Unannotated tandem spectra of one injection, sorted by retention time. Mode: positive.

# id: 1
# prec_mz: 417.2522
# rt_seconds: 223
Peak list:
357.200,999
400.220,930
385.197,776
415.206,522
343.187,459
119.086,394
215.104,394
399.208,380
339.197,337
245.113,334
371.187,294
325.175,283
386.200,254
159.118,248
415.245,234
330.188,220
341.210,220
287.160,217

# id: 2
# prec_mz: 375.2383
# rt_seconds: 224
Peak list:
287.126,999
246.124,396
288.130,320
373.200,317
191.067,304
357.203,253
151.037,210
271.168,193
299.199,152
247.126,130
249.146,130
231.134,121
192.076,119
357.125,119
245.110,106
193.084,97
269.116,97
327.151,97

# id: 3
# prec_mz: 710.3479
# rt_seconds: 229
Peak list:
692.294,999
437.196,822
666.273,755
693.293,747
648.370,680
249.085,546
708.282,529
394.149,520
554.228,512
355.188,495
438.199,495
391.220,487
320.194,462
694.761,462
221.054,453
328.104,453
449.164,453
526.304,453

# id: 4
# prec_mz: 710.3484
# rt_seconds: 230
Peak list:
666.271,999
692.294,692
554.225,671
651.262,557
412.155,546
394.142,484
658.272,416
693.298,416
694.287,385
249.081,380
464.212,364
555.256,354
256.092,343
321.139,328
638.251,328
656.236,328
554.068,307
595.247,307

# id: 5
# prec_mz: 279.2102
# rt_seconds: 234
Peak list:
207.099,999
166.106,366
172.101,344
220.073,344
169.107,339
189.021,305
246.937,278
255.125,278
129.070,261
179.032,261
222.087,255
277.173,255
133.096,250
189.158,250
191.104,250
208.105,244
261.183,244
181.077,239

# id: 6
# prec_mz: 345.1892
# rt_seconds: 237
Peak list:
343.225,999
343.120,657
221.110,606
343.203,546
343.084,504
207.084,487
251.129,470
157.102,461
168.066,461
232.105,461
180.102,452
213.037,452
244.100,452
148.051,444
251.192,444
334.737,444
117.066,435
205.160,435

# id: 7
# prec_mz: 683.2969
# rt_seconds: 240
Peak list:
680.293,999
681.297,491
483.200,414
413.185,310
339.154,301
396.105,288
357.124,265
599.233,265
293.150,252
632.243,252
507.208,243
249.082,234
491.155,234
670.321,234
317.203,229
334.224,229
376.189,229
566.152,229

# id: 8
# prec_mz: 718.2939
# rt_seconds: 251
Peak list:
599.214,999
682.274,828
579.204,735
683.267,706
441.151,671
684.264,514
715.315,507
110.855,428
233.079,428
219.126,399
280.110,385
378.271,378
597.212,378
535.211,371
358.249,364
598.208,364
467.862,357
435.055,342

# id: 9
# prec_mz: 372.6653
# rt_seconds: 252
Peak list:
295.188,999
293.209,263
296.194,148
193.081,141
149.096,135
191.074,115
137.062,113
271.165,111
293.144,103
335.217,100
107.048,98
314.159,98
152.087,93
159.053,93
164.979,91
272.076,88
327.196,88
336.207,86

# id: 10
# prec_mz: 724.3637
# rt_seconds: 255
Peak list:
627.273,999
662.273,972
568.250,918
721.254,904
507.212,824
611.270,769
720.240,769
684.266,756
490.987,702
441.149,675
590.952,675
249.077,648
601.220,648
609.255,648
295.133,634
238.109,621
441.103,621
641.185,621

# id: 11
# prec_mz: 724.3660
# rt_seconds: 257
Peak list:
568.254,999
722.250,916
721.248,799
680.289,683
412.142,566
370.150,491
684.271,475
309.173,466
311.155,466
722.387,450
250.086,441
589.260,441
380.120,433
641.283,433
343.195,408
613.343,408
674.632,408
313.106,400

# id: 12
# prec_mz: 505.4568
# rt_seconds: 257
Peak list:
265.211,999
487.422,964
427.399,802
442.044,650
491.185,628
249.194,616
316.152,616
320.942,616
422.334,616
240.233,604
293.247,604
373.157,604
235.097,592
149.127,581
174.138,581
174.180,557
503.830,557
201.078,546

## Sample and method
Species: Cyanobacteria
Instrument: maXis
Preparation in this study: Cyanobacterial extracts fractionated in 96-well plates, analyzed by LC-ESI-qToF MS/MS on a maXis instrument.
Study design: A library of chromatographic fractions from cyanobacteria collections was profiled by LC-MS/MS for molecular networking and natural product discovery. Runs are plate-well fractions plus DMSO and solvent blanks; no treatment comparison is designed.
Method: LC-ESI-qToF MS/MS, maXis
Title: Cyanobacteria
Accession: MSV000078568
